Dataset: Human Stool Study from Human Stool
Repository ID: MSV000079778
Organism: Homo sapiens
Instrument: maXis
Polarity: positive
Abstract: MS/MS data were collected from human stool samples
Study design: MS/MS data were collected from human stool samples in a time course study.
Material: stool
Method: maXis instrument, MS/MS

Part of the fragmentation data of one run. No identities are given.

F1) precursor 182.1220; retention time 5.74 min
122.0992 (100), 108.0847 (42), 107.0741 (32), 123.1025 (18), 106.0692 (15), 120.0834 (14), 121.0894 (14), 103.0553 (12), 136.1183 (10), 109.0859 (10)

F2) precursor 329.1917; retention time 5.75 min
329.1901 (100), 148.0765 (15), 182.1211 (10), 238.0807 (7), 126.0969 (7), 133.1024 (7), 220.0710 (7), 122.1000 (7), 158.1015 (6), 204.1006 (6)

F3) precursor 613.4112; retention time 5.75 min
182.1222 (100), 307.2096 (74), 247.1861 (22), 183.1246 (14), 308.2116 (13), 164.1103 (8), 122.0993 (8), 180.1059 (7), 289.1978 (6), 248.1878 (5)

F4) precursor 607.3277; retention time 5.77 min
180.1055 (100), 303.1765 (46), 181.1084 (11), 304.1804 (9), 133.0876 (9), 124.0799 (7), 177.1152 (7), 317.1555 (6), 315.1375 (5), 301.1587 (5)

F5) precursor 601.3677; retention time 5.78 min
180.1044 (100), 133.0891 (59), 166.0912 (37), 473.2836 (34), 329.1904 (31), 168.1029 (30), 177.1138 (26), 345.1844 (23), 307.2054 (21), 456.2596 (21)

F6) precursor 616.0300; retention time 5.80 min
182.1174 (100), 307.2009 (58), 180.1012 (54), 133.0859 (43), 177.1120 (42), 308.2072 (22), 144.0762 (21), 247.1790 (20), 369.1815 (18), 122.0999 (15)

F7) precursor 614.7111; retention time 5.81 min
180.1010 (100), 182.1166 (93), 307.2010 (81), 133.0858 (49), 247.1774 (29), 181.1039 (25), 177.1088 (19), 144.0773 (17), 305.1848 (16), 122.0951 (16)

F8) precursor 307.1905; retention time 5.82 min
182.1109 (100), 122.0920 (87), 247.1716 (17), 164.1007 (16), 183.1133 (14), 180.0963 (13), 123.0945 (10), 126.0860 (9), 138.0865 (7), 120.0760 (6)

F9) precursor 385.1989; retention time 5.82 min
260.1185 (100), 158.0897 (15), 261.1220 (12), 200.1016 (6), 196.0717 (3), 232.1245 (3), 126.0870 (3), 218.1118 (3), 213.1526 (3), 180.0945 (3)

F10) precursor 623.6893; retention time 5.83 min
377.1580 (100), 622.0086 (73), 468.2315 (71), 133.0803 (69), 180.0956 (68), 502.2355 (68), 593.3105 (52), 464.2001 (43), 177.1047 (39), 466.2140 (38)

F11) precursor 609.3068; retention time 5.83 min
180.0952 (100), 303.1594 (43), 181.0987 (12), 304.1618 (11), 124.0710 (6), 317.1366 (5), 484.2289 (4), 347.1466 (4), 182.0733 (4), 301.1444 (3)

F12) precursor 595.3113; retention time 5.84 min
470.2358 (100), 345.1592 (75), 595.3127 (68), 471.2384 (38), 346.1605 (18), 180.0901 (8), 344.1508 (7), 166.0749 (7), 126.0830 (5), 472.2402 (5)

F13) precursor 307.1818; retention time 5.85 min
182.1058 (100), 122.0886 (85), 164.0954 (19), 247.1641 (19), 180.0898 (18), 183.1078 (13), 126.0824 (8), 123.0923 (7), 108.0736 (6), 120.0729 (5)

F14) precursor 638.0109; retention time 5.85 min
133.0777 (100), 180.0894 (59), 329.1638 (46), 177.0998 (42), 124.0728 (34), 102.0603 (31), 344.1497 (24), 330.1657 (21), 155.0887 (21), 146.0831 (19)

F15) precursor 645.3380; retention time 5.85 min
133.0777 (100), 180.0898 (65), 303.1506 (51), 177.1004 (41), 102.0616 (37), 144.0670 (35), 168.0925 (34), 166.0763 (29), 395.1500 (24), 482.2018 (24)

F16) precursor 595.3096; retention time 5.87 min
470.2333 (100), 345.1572 (82), 595.3090 (66), 471.2365 (31), 346.1604 (17), 166.0742 (9), 180.0899 (8), 472.2370 (5), 344.1483 (5), 126.0820 (5)

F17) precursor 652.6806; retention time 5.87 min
133.0769 (100), 124.0728 (54), 177.0992 (45), 180.0899 (40), 102.0614 (32), 155.0863 (30), 168.0916 (14), 221.1226 (13), 166.0758 (10), 146.0820 (9)

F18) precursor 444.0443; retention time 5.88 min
375.0482 (100), 384.0259 (75), 393.0580 (58), 366.0174 (48), 324.0108 (25), 180.0876 (23), 411.0668 (19), 376.0528 (17), 338.0232 (14), 296.0195 (13)

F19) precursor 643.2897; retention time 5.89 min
180.0899 (100), 303.1483 (50), 500.2072 (46), 518.2162 (42), 643.2854 (30), 395.1510 (25), 482.1989 (24), 393.1394 (23), 133.0757 (22), 520.2308 (22)

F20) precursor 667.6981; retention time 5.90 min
133.0779 (100), 177.1022 (54), 102.0625 (42), 124.0734 (38), 155.0899 (26), 180.0920 (23), 146.0853 (22), 168.0932 (16), 134.0814 (16), 221.1241 (15)

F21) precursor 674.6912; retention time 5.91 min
133.0778 (100), 206.0684 (75), 177.1001 (73), 102.0616 (57), 166.0788 (54), 180.0911 (49), 519.2095 (49), 644.2770 (44), 124.0731 (43), 500.2124 (38)

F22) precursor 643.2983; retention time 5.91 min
180.0893 (100), 500.2112 (56), 303.1538 (44), 518.2197 (42), 168.0910 (37), 133.0777 (26), 393.1411 (26), 331.1479 (25), 126.0847 (25), 349.1537 (23)

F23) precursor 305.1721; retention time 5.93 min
182.1085 (100), 122.0912 (71), 180.0925 (56), 247.1699 (23), 136.0693 (22), 164.0632 (18), 120.0751 (15), 164.0980 (15), 126.0853 (14), 110.0917 (8)

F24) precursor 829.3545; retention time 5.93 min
250.1433 (100), 829.3571 (26), 338.1697 (17), 356.1805 (13), 251.1468 (12), 310.1750 (12), 180.0936 (11), 146.0537 (11), 723.3198 (9), 120.0742 (8)

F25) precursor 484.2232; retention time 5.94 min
359.1443 (100), 331.1501 (34), 180.0940 (31), 360.1473 (31), 168.0922 (16), 299.1231 (12), 271.1340 (12), 152.0629 (12), 194.0722 (12), 166.0792 (11)

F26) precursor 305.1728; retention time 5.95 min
182.1093 (100), 122.0913 (79), 180.0934 (47), 247.1687 (24), 164.0622 (17), 164.0997 (16), 136.0701 (15), 181.0970 (15), 138.0858 (15), 134.0897 (13)

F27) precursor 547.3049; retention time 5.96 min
299.1620 (100), 300.1670 (34), 547.3046 (19), 423.2310 (15), 422.2254 (12), 424.2399 (7), 298.1547 (7), 301.1711 (6), 180.0937 (6), 272.1366 (4)

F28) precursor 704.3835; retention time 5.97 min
133.0798 (100), 180.0942 (59), 177.1036 (57), 166.0824 (34), 146.0875 (33), 102.0633 (26), 168.0948 (26), 431.1659 (25), 124.0756 (22), 188.0963 (21)

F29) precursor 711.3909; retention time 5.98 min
133.0792 (100), 177.1037 (58), 180.0922 (44), 102.0632 (44), 585.2788 (40), 124.0749 (38), 155.0909 (37), 146.0876 (25), 586.2833 (20), 708.3448 (15)

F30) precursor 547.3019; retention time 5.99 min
300.1688 (100), 299.1615 (64), 424.2396 (26), 425.2460 (23), 301.1735 (21), 426.2534 (13), 133.0798 (6), 177.1032 (5), 180.0933 (3), 547.3049 (3)

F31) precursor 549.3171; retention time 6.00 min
300.1691 (100), 299.1616 (52), 549.3188 (34), 301.1731 (24), 425.2457 (18), 424.2392 (17), 426.2523 (9), 302.1757 (3), 427.2556 (2)

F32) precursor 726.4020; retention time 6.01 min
133.0799 (100), 180.0920 (47), 177.1035 (46), 124.0736 (44), 102.0627 (32), 166.0797 (22), 146.0873 (18), 134.0807 (15), 155.0914 (14), 221.1274 (14)

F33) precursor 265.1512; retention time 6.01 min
165.0460 (100), 193.0397 (36), 193.0682 (16), 147.0366 (15), 207.0942 (14), 137.0144 (13), 147.0658 (12), 151.0686 (12), 177.0455 (11), 249.0879 (9)

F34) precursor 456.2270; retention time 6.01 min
331.1490 (100), 164.0620 (97), 168.0934 (77), 456.2234 (60), 271.1301 (59), 315.1535 (59), 166.0774 (51), 180.0923 (45), 150.0830 (39), 108.0760 (35)

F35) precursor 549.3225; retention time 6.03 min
300.1714 (100), 299.1627 (85), 425.2471 (50), 301.1730 (49), 549.3204 (43), 424.2396 (29), 426.2514 (16), 302.1750 (6), 227.1431 (4), 285.1457 (3)

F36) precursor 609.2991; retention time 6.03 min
180.0930 (100), 303.1548 (37), 181.0952 (13), 304.1591 (8), 484.2203 (8), 182.0720 (6), 124.0692 (5), 164.0617 (5), 317.1341 (5), 287.1258 (4)

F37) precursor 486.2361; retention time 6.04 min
180.0927 (100), 194.0714 (98), 168.0924 (36), 152.0623 (31), 293.1732 (20), 181.0961 (12), 166.0773 (9), 122.0909 (9), 153.0676 (9), 150.0845 (8)

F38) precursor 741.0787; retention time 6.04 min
133.0789 (100), 180.0923 (66), 177.1038 (47), 124.0737 (47), 102.0622 (37), 146.0841 (23), 155.0922 (21), 188.0897 (19), 221.1263 (19), 131.0636 (16)

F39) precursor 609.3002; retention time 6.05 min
180.0936 (100), 303.1559 (36), 484.2207 (12), 181.0961 (11), 304.1587 (8), 182.0719 (7), 124.0696 (7), 164.0629 (6), 287.1251 (5), 317.1344 (4)

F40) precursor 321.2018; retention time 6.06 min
196.1234 (100), 136.1056 (71), 261.1826 (14), 178.1135 (13), 197.1256 (10), 137.1082 (8), 108.0747 (5), 126.0857 (5), 119.0802 (4), 262.1846 (4)

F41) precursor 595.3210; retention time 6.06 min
470.2435 (100), 345.1637 (75), 595.3207 (70), 471.2451 (38), 468.2225 (29), 467.2138 (27), 180.0934 (21), 166.0786 (19), 346.1680 (18), 593.3005 (17)

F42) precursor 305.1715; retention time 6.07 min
180.0925 (100), 182.1085 (77), 122.0904 (55), 164.0622 (36), 120.0760 (22), 136.0697 (22), 138.0845 (19), 247.1668 (17), 164.0967 (16), 126.0860 (16)

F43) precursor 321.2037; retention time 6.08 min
196.1245 (100), 136.1061 (99), 178.1149 (17), 261.1840 (14), 137.1089 (13), 197.1272 (13), 126.0856 (8), 108.0763 (7), 121.0836 (6), 119.0805 (5)

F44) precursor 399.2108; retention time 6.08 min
168.0948 (100), 107.0448 (24), 108.0767 (16), 150.0846 (16), 274.1313 (16), 293.1730 (12), 169.0974 (12), 275.1636 (11), 233.1545 (3), 166.0788 (3)

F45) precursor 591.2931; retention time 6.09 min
466.2142 (100), 299.1248 (39), 133.0799 (36), 467.2160 (31), 464.1977 (25), 177.1042 (23), 102.0637 (22), 591.2922 (20), 300.1289 (13), 297.1093 (13)

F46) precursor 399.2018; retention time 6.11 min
168.0906 (100), 107.0425 (32), 108.0741 (25), 150.0813 (17), 274.1251 (14), 293.1662 (11), 169.0932 (10), 275.1561 (10), 166.0746 (5), 233.1486 (4)

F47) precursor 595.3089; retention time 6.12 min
470.2323 (100), 345.1572 (65), 595.3074 (61), 471.2355 (27), 180.0886 (27), 467.2056 (20), 346.1595 (17), 468.2070 (17), 133.0766 (16), 177.0996 (12)

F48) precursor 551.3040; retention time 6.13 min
426.2334 (100), 301.1613 (58), 551.3055 (55), 427.2358 (25), 300.1528 (17), 302.1635 (10), 299.1447 (7), 428.2372 (4), 549.2877 (4), 425.2217 (3)

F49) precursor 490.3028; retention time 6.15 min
430.2883 (100), 273.1934 (54), 490.3037 (52), 431.2903 (39), 412.2805 (38), 383.2560 (34), 161.1160 (18), 255.1843 (16), 472.2928 (15), 413.2810 (14)

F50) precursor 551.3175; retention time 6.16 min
426.2431 (100), 301.1680 (71), 551.3177 (40), 300.1594 (27), 427.2450 (26), 302.1707 (12), 299.1518 (11), 549.3005 (5), 425.2344 (4), 166.0724 (4)

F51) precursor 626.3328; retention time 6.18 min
133.0753 (100), 377.1416 (76), 180.0876 (70), 502.2180 (64), 177.0974 (61), 102.0603 (48), 124.0716 (45), 499.2619 (39), 498.2586 (37), 373.1827 (35)

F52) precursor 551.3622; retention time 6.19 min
300.1852 (100), 426.2780 (100), 301.1929 (80), 551.3646 (54), 299.1783 (52), 427.2816 (31), 549.3480 (24), 425.2685 (18), 424.2625 (13), 302.1947 (12)

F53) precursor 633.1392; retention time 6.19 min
133.0871 (100), 102.0678 (70), 177.1119 (62), 180.1027 (54), 124.0812 (48), 329.1852 (46), 146.0930 (25), 155.1005 (22), 221.1383 (16), 168.1050 (16)

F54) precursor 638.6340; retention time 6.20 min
180.1023 (100), 133.0865 (33), 177.1145 (32), 347.1651 (23), 291.1731 (19), 293.1885 (17), 146.0944 (16), 303.1724 (16), 102.0685 (16), 168.1042 (15)

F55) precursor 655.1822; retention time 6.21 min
133.0932 (100), 177.1217 (57), 102.0741 (50), 124.0875 (37), 146.1011 (24), 155.1076 (17), 180.1112 (14), 221.1492 (13), 144.0845 (11), 134.0966 (9)

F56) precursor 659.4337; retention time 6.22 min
133.0932 (100), 177.1211 (54), 102.0736 (48), 124.0876 (37), 166.0975 (27), 466.2581 (26), 146.1003 (26), 144.0845 (24), 180.1120 (24), 155.1073 (22)

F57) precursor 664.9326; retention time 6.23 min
133.0933 (100), 177.1213 (51), 124.0877 (37), 102.0738 (35), 146.1013 (21), 155.1075 (12), 144.0841 (11), 166.0983 (11), 168.1160 (11), 221.1500 (10)

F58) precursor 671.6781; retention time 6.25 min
133.0912 (100), 177.1199 (65), 102.0716 (62), 146.0994 (33), 124.0854 (32), 180.1077 (24), 155.1044 (24), 144.0831 (22), 221.1463 (22), 168.1117 (18)

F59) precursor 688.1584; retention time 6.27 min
133.0848 (100), 177.1100 (49), 102.0668 (44), 124.0795 (40), 146.0921 (24), 155.0975 (21), 144.0736 (11), 168.1041 (9), 188.1014 (8), 134.0876 (7)

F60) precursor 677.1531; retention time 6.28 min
133.0843 (100), 177.1112 (77), 102.0663 (52), 206.0779 (33), 146.0925 (32), 124.0784 (29), 155.0957 (26), 293.1831 (24), 168.1020 (23), 180.0989 (23)

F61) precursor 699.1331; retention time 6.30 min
133.0784 (100), 177.1015 (50), 124.0732 (45), 102.0619 (37), 146.0851 (31), 155.0898 (17), 144.0680 (12), 166.0786 (11), 168.0955 (10), 180.0911 (10)

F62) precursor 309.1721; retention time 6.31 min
122.0889 (100), 180.0918 (93), 182.1056 (93), 126.0815 (32), 164.0962 (24), 121.0806 (23), 120.0714 (21), 123.0932 (19), 138.0809 (18), 183.1084 (18)

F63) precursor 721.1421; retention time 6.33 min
133.0781 (100), 177.1014 (70), 102.0618 (51), 124.0733 (48), 146.0850 (31), 155.0896 (20), 221.1249 (13), 144.0681 (11), 168.0953 (10), 199.1140 (9)

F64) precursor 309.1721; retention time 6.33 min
182.1072 (100), 180.0926 (73), 122.0887 (55), 183.1054 (28), 108.0726 (16), 181.0909 (16), 107.0674 (15), 165.0820 (15), 131.0754 (15), 137.1031 (13)

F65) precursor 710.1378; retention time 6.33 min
133.0782 (100), 180.0905 (75), 102.0624 (49), 177.1020 (44), 418.1176 (37), 146.0841 (37), 124.0740 (24), 404.1953 (14), 464.1263 (14), 155.0900 (13)

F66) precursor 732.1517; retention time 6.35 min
133.0789 (100), 177.1021 (64), 102.0625 (47), 124.0734 (46), 146.0852 (34), 155.0894 (21), 221.1257 (16), 168.0974 (13), 144.0683 (11), 166.0794 (10)

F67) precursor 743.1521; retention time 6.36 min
133.0784 (100), 177.1017 (70), 102.0622 (51), 124.0743 (45), 146.0853 (35), 155.0905 (23), 221.1253 (16), 168.0983 (11), 175.0859 (10), 144.0688 (10)

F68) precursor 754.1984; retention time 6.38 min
133.0848 (100), 177.1103 (48), 102.0673 (40), 124.0794 (39), 146.0916 (32), 155.0978 (17), 221.1358 (12), 168.1047 (9), 131.0689 (8), 144.0762 (8)

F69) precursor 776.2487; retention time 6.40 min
133.0911 (100), 177.1189 (56), 124.0859 (38), 102.0717 (33), 146.0994 (26), 155.1049 (24), 221.1458 (12), 144.0820 (12), 168.1130 (11), 188.1099 (8)

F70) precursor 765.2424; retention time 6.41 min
133.0912 (100), 177.1183 (63), 102.0720 (45), 124.0850 (33), 146.0993 (26), 144.0832 (17), 221.1483 (14), 168.1115 (12), 175.1021 (12), 180.1093 (12)

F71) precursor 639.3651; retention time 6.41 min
133.0911 (100), 180.1091 (88), 177.1187 (66), 102.0721 (39), 124.0856 (36), 347.1746 (33), 146.0994 (27), 144.0823 (26), 166.0959 (22), 221.1476 (18)

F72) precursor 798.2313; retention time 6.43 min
133.0864 (100), 177.1123 (59), 102.0682 (39), 124.0807 (37), 146.0943 (30), 155.0988 (18), 221.1381 (18), 144.0772 (10), 168.1070 (10), 166.0907 (10)

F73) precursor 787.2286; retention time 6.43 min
133.0865 (100), 177.1117 (65), 102.0685 (51), 124.0808 (41), 146.0942 (29), 155.1001 (23), 221.1392 (18), 180.1029 (12), 175.0972 (12), 168.1062 (11)

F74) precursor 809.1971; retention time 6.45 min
133.0791 (100), 177.1023 (55), 102.0627 (39), 146.0862 (35), 124.0741 (33), 155.0919 (24), 221.1265 (13), 168.0959 (11), 144.0693 (11), 166.0798 (9)

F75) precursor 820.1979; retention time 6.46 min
133.0791 (100), 177.1023 (70), 102.0628 (41), 124.0741 (37), 146.0863 (36), 155.0906 (20), 221.1260 (16), 144.0688 (16), 168.0965 (15), 175.0870 (12)

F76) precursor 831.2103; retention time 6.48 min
133.0796 (100), 177.1034 (46), 102.0631 (36), 124.0747 (34), 146.0865 (26), 155.0920 (18), 221.1281 (13), 168.0979 (12), 166.0819 (12), 117.0852 (9)

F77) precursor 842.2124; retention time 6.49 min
133.0797 (100), 177.1033 (63), 102.0631 (41), 124.0746 (39), 146.0867 (34), 221.1269 (19), 155.0916 (17), 168.0987 (16), 166.0823 (15), 144.0694 (14)

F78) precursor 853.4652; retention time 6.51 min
133.0786 (100), 177.1016 (63), 124.0737 (42), 102.0618 (41), 146.0848 (36), 155.0904 (24), 144.0684 (21), 166.0796 (18), 221.1248 (15), 168.0967 (14)

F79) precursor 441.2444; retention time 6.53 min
208.0489 (100), 312.0916 (35), 343.1475 (34), 168.0918 (29), 315.1523 (29), 266.0523 (23), 133.0740 (23), 209.0511 (22), 105.0628 (22), 180.0905 (22)

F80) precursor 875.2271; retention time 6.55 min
133.0782 (100), 177.1021 (76), 124.0740 (39), 102.0626 (36), 146.0859 (33), 144.0683 (24), 155.0911 (24), 180.0914 (21), 166.0795 (19), 175.0853 (19)

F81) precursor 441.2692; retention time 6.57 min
208.0605 (100), 168.0999 (50), 180.0981 (45), 126.0906 (43), 315.1640 (32), 151.1153 (22), 190.0569 (20), 111.0799 (20), 137.0958 (20), 161.0970 (19)

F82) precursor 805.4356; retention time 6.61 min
180.0905 (100), 513.2757 (86), 305.1671 (45), 514.2776 (29), 148.1028 (29), 209.1148 (29), 388.1996 (20), 501.2764 (15), 181.0933 (11), 306.1709 (10)

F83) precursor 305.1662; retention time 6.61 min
180.0898 (100), 181.0978 (18), 122.0874 (16), 138.0821 (16), 134.0863 (14), 108.0736 (14), 147.1087 (14), 244.1278 (14), 182.1048 (13), 162.0813 (12)

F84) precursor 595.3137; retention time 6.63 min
470.2358 (100), 180.0898 (73), 345.1578 (59), 595.3137 (55), 133.0781 (39), 471.2368 (28), 177.0995 (27), 102.0608 (25), 124.0731 (25), 346.1634 (24)

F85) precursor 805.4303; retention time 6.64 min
180.0891 (100), 513.2725 (81), 305.1645 (38), 514.2732 (27), 148.1010 (26), 209.1138 (26), 388.1963 (21), 501.2734 (17), 133.0765 (17), 177.0990 (12)

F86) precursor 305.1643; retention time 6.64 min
180.0898 (100), 181.0929 (20), 162.0766 (18), 138.0840 (18), 150.0909 (17), 108.0721 (17), 243.1270 (16), 120.0682 (15), 147.0699 (15), 244.1288 (12)

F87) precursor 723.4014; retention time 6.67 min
133.0788 (100), 180.0929 (89), 166.0787 (87), 177.1026 (77), 102.0629 (58), 146.0849 (57), 124.0753 (56), 155.0910 (48), 368.1698 (36), 181.1002 (34)

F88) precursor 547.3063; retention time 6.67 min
133.0801 (100), 300.1682 (97), 177.1021 (76), 124.0754 (63), 102.0627 (57), 168.0958 (55), 146.0857 (47), 299.1583 (43), 155.0913 (42), 180.0936 (36)

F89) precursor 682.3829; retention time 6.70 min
133.0803 (100), 177.1058 (59), 124.0764 (53), 102.0630 (47), 180.0946 (32), 146.0886 (28), 144.0706 (26), 166.0836 (23), 168.0975 (21), 155.0927 (14)

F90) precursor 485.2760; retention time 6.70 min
180.0942 (100), 361.1562 (42), 168.0939 (39), 105.0662 (37), 138.0845 (35), 175.1448 (32), 173.1222 (30), 146.0857 (28), 102.0634 (28), 360.1367 (28)

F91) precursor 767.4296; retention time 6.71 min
180.0947 (100), 133.0791 (77), 144.0702 (47), 177.1039 (44), 146.0857 (39), 168.0971 (33), 293.1742 (29), 210.1040 (26), 595.3198 (26), 368.1755 (23)

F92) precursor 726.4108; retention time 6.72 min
309.1430 (100), 180.1014 (51), 177.1112 (21), 133.0855 (20), 310.1475 (17), 434.2271 (14), 166.0869 (11), 181.1034 (9), 144.0772 (9), 102.0671 (8)

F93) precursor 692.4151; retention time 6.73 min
133.0850 (100), 177.1107 (48), 180.1007 (47), 102.0673 (40), 124.0809 (33), 166.0887 (30), 146.0932 (25), 144.0753 (22), 168.1045 (21), 221.1376 (19)

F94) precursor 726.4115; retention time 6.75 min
180.1015 (100), 309.1419 (98), 133.0854 (61), 102.0693 (39), 177.1118 (38), 124.0803 (29), 310.1442 (28), 166.0869 (25), 206.0804 (23), 181.1055 (22)

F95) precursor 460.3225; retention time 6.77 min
460.3209 (100), 142.1160 (99), 124.1067 (50), 238.1334 (22), 125.1107 (12), 239.1400 (11), 180.0921 (9), 143.1197 (8), 93.0667 (4), 91.0513 (4)

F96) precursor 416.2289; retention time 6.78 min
230.1104 (100), 242.1096 (74), 288.1136 (56), 184.1068 (34), 224.1001 (28), 231.1125 (14), 289.1161 (13), 270.1049 (12), 243.1133 (10), 158.0923 (9)

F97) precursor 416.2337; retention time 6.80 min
230.1132 (100), 242.1128 (97), 288.1167 (80), 224.1021 (43), 184.1085 (28), 243.1162 (19), 231.1159 (18), 270.1068 (17), 289.1205 (10), 196.1100 (9)

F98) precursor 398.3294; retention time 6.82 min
398.3293 (100), 230.1303 (7), 290.1482 (6), 272.1203 (4), 107.0475 (4), 109.0995 (4), 239.1733 (4), 163.1090 (4), 181.0950 (4), 229.1286 (4)

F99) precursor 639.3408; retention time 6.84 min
180.1015 (100), 347.1606 (40), 224.0892 (31), 181.1050 (20), 133.0846 (16), 223.1064 (15), 124.0787 (13), 144.0769 (10), 470.2666 (9), 305.1861 (8)

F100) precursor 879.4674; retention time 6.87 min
464.2180 (100), 754.3805 (77), 589.3008 (66), 180.1019 (46), 755.3854 (38), 465.2256 (26), 879.4648 (21), 587.2904 (20), 590.3079 (20), 368.1842 (17)
